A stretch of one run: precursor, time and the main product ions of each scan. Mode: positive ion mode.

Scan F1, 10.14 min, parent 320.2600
strong (>30%): 320.2561
medium (5-30%): 184.8888
weak (<5%): 95.0858 121.1010 123.1167 185.8904 252.8770 263.1988 288.9674 290.9644

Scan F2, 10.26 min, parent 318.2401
strong (>30%): 318.2403
weak (<5%): 277.9163

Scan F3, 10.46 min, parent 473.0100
strong (>30%): 316.8991
medium (5-30%): 83.0857 123.0803 139.1117 248.0193 276.9039 292.8989 317.9024 328.9351 370.9464

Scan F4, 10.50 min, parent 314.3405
strong (>30%): 91.0543 92.0575 149.0234 150.0267
medium (5-30%): 314.3409
weak (<5%): 93.0609 151.0285

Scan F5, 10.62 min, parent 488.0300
strong (>30%): 123.0440 384.9617
medium (5-30%): 80.9478 90.9767 158.9643 216.9229 226.9514 276.9041 385.9657 412.9566

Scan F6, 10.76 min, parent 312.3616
strong (>30%): 312.3618
weak (<5%): 81.0700 83.0855 90.9765 95.0854 107.9667 123.1169 254.1396 271.1664 294.2498

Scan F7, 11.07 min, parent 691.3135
strong (>30%): 691.3125
weak (<5%): 107.0521 357.1425 412.0762 429.3794 438.6660 644.6940 686.5698

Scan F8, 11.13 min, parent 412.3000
strong (>30%): 376.3185 377.3218
medium (5-30%): 131.0854 371.1627 372.1652 412.2958
weak (<5%): 91.0543 100.0756 173.0785 264.1820

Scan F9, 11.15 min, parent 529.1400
strong (>30%): 250.1777 529.1344
medium (5-30%): 90.9767 251.1809
weak (<5%): 89.0598 91.9261 95.0856 158.9642 226.9520 500.9720

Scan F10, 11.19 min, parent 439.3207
strong (>30%): 399.2122
medium (5-30%): 87.0442 156.1383 353.2476 354.2515 371.1630 372.1668 439.3236
weak (<5%): 109.1011 297.1838

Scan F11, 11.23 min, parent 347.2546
strong (>30%): 347.2548
weak (<5%): 85.1010 87.0442 121.1017 344.3907

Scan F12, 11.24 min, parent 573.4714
strong (>30%): 292.1990 573.4721
medium (5-30%): 249.1936 293.2022 513.4395
weak (<5%): 250.1968 339.1745 514.4432

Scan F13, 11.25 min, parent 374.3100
strong (>30%): 333.2761 334.2785
medium (5-30%): 87.0442
weak (<5%): 80.9481 90.0508 129.9870 230.2694 333.2368

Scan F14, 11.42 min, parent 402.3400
strong (>30%): 361.3079 402.3355
medium (5-30%): 90.9767 129.9874 362.3111
weak (<5%): 97.1012 107.9667 158.9648 340.3572 361.2671

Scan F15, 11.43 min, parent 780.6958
strong (>30%): 499.4237 780.6949
medium (5-30%): 87.0442 500.4265
weak (<5%): 88.0471 371.1636 510.3251

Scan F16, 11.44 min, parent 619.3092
strong (>30%): 619.3083
medium (5-30%): 499.3597
weak (<5%): 91.9244 142.9392 151.0340 239.0864 500.3646 539.3500

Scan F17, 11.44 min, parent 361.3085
strong (>30%): 90.9766 158.9641 361.3080
medium (5-30%): 107.9668 184.8888 226.9517

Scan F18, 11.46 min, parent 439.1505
strong (>30%): 371.1628 372.1664
medium (5-30%): 87.0442 358.3110 399.2119
weak (<5%): 90.9766 399.2837

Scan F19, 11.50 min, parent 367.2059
strong (>30%): 90.9767 367.2057
medium (5-30%): 158.9640 162.9979 352.1817
weak (<5%): 129.9877 230.9855 337.1569

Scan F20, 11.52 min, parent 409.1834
strong (>30%): 116.0528 172.1154
medium (5-30%): 173.1188 204.0876
weak (<5%): 89.0420 117.0567 128.1433 205.0900

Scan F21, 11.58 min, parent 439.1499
strong (>30%): 371.1629 372.1665
medium (5-30%): 87.0442 399.2057
weak (<5%): 82.9451 90.9768

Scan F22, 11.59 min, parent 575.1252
strong (>30%): 371.1628 372.1657
medium (5-30%): 439.1505 440.1528
weak (<5%): 90.9764

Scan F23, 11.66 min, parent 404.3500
strong (>30%): 90.9767 158.9646 404.3477
medium (5-30%): 184.8891 226.9524 363.2813
weak (<5%): 233.1942 274.2273 344.1475

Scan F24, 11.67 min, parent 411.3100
strong (>30%): 371.1629
medium (5-30%): 80.9481 90.9764 107.9667 116.0528 411.3074
weak (<5%): 172.1154 371.2901

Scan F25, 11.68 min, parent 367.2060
strong (>30%): 90.9767 367.2060
medium (5-30%): 158.9641 162.9981
weak (<5%): 81.0699 129.9878 230.9858 351.1733 352.1839 353.1841

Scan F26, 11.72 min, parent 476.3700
strong (>30%): 476.3696
medium (5-30%): 90.9766 250.1782
weak (<5%): 359.0176 359.9374

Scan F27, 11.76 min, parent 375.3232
strong (>30%): 375.3252
weak (<5%): 90.9767 103.8998 109.1012 193.9153 213.8782 350.1730

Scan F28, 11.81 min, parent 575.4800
strong (>30%): 292.1990 575.4885
medium (5-30%): 90.9769 249.1932 293.2024 371.1596 372.1674 439.1479
weak (<5%): 226.9508 515.4551

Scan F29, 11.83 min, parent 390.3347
strong (>30%): 149.0234 390.3350
medium (5-30%): 167.0338

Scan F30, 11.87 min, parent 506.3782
strong (>30%): 371.1624 506.3723
medium (5-30%): 89.0599 90.9768 158.9635 167.0557 226.9524 301.0592 302.0597 439.1514

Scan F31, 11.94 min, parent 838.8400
strong (>30%): 158.9642 226.9515
medium (5-30%): 87.0441 90.9766 294.9383 362.9267 430.9139
weak (<5%): 227.9550

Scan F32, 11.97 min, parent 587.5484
strong (>30%): 587.5491
weak (<5%): 87.0441 90.9764 250.1526 250.1780 282.2776 283.2629 313.2371 385.1793 565.3795

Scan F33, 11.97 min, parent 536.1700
strong (>30%): 167.0555 282.2784 299.0609 300.0616
medium (5-30%): 91.0573 149.0443 281.2944 299.3039 344.9762 457.3494

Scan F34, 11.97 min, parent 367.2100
strong (>30%): 367.2059
medium (5-30%): 90.9767 311.1422 326.3411 352.1823
weak (<5%): 158.9641 162.9978 312.1483 327.3450 353.1889

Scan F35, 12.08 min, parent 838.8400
strong (>30%): 158.9642 226.9516
medium (5-30%): 87.0441 90.9766 294.9380 362.9269 430.9140
weak (<5%): 227.9558

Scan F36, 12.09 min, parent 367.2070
strong (>30%): 90.9767 367.2055
medium (5-30%): 158.9641 162.9979 230.9851 352.1809
weak (<5%): 95.0855 109.1011 129.9874 337.1580

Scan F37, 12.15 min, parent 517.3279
strong (>30%): 517.3256
medium (5-30%): 90.9767 107.9668 158.9643 226.9516
weak (<5%): 90.8591 194.9920 227.9554 339.0334 404.0988

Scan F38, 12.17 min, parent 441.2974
strong (>30%): 441.2988
medium (5-30%): 87.0441 90.9770 170.0298 220.1690 400.2142
weak (<5%): 80.9489 138.9975 327.6960

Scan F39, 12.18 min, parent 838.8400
strong (>30%): 158.9642 226.9516
medium (5-30%): 87.0442 90.9766 362.9262 430.9135
weak (<5%): 227.9548 294.9383

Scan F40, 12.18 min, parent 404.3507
strong (>30%): 404.3513
medium (5-30%): 90.9766 158.9642 184.8895 226.9515
weak (<5%): 132.9878 252.8757 268.9984 360.3258 362.1382

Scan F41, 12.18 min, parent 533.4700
strong (>30%): 250.1775
medium (5-30%): 90.9767 107.9667 158.9641 251.1803
weak (<5%): 243.9421 266.1723

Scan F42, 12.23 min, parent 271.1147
strong (>30%): 135.0028 230.1403 271.1148
medium (5-30%): 162.9981 231.1238 254.2487
weak (<5%): 90.9764 124.0869 148.0872 184.8885

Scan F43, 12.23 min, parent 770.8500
strong (>30%): 90.9766 158.9642 226.9515
medium (5-30%): 362.9262 430.9125
weak (<5%): 227.9548 294.9387

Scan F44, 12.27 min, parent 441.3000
strong (>30%): 441.2953
medium (5-30%): 87.0441 170.0302
weak (<5%): 90.9769 129.9876 208.8047 238.9504

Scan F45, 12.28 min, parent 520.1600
strong (>30%): 358.3080 359.3114
medium (5-30%): 80.9480 90.9769 158.9644 162.9978 216.9232 226.9518 360.3231 385.1790

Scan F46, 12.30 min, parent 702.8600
strong (>30%): 90.9767 158.9642 226.9517
medium (5-30%): 294.9384 362.9267
weak (<5%): 87.0441 227.9553 430.9147

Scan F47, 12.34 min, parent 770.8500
strong (>30%): 90.9766 158.9642 226.9515
medium (5-30%): 227.9546 362.9266 430.9141
weak (<5%): 294.9384

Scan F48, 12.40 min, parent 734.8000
strong (>30%): 90.9767 158.9642 226.9516
medium (5-30%): 362.9273
weak (<5%): 227.9541 294.9377

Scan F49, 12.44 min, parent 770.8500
strong (>30%): 90.9766 158.9641 226.9516
medium (5-30%): 362.9264 430.9149
weak (<5%): 227.9545 294.9377

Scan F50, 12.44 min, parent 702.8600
strong (>30%): 90.9766 158.9641 226.9516
medium (5-30%): 294.9374 362.9264 430.9130
weak (<5%): 87.0441 227.9555

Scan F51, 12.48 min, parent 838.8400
strong (>30%): 158.9642 226.9516
medium (5-30%): 87.0441 90.9767 294.9382 362.9266 430.9138
weak (<5%): 227.9548 431.9158

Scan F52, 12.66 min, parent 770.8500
strong (>30%): 90.9766 158.9642 226.9516
medium (5-30%): 362.9262 430.9132
weak (<5%): 109.0761 227.9554 294.9382

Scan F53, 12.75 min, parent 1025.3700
strong (>30%): 90.9767 158.9641 226.9516
weak (<5%): 227.9542

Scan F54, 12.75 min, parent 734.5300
strong (>30%): 90.9767 158.9641 226.9516
medium (5-30%): 362.9261 518.4200 519.4238
weak (<5%): 91.9262 294.9393 520.4302

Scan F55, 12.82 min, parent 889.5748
strong (>30%): 889.5783
medium (5-30%): 90.9767 158.9640 226.9515
weak (<5%): 126.8481 245.0479 858.0314

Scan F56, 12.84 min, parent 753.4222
strong (>30%): 685.4356 686.4388
medium (5-30%): 87.0442
weak (<5%): 90.9768 226.9520

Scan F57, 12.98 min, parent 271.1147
strong (>30%): 135.0029 230.1402 271.1149
medium (5-30%): 162.9975 231.1244 254.2467
weak (<5%): 90.9766 148.0867 149.0699 225.1096

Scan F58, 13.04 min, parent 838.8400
strong (>30%): 90.9766 158.9641 226.9515
medium (5-30%): 87.0442 294.9380 362.9264 430.9127
weak (<5%): 227.9553

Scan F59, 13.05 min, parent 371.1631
strong (>30%): 107.9668 371.1623
medium (5-30%): 82.9451 90.9767 158.9646 218.9197
weak (<5%): 91.9255 175.9541 288.6838 298.8753

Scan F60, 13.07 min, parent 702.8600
strong (>30%): 90.9766 158.9641 226.9515
medium (5-30%): 362.9262 430.9134
weak (<5%): 227.9549 294.9380

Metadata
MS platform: Q Exactive
Run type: blank
Method: positive mode
Project: Marine DOM Hawaii K-Bay Survey
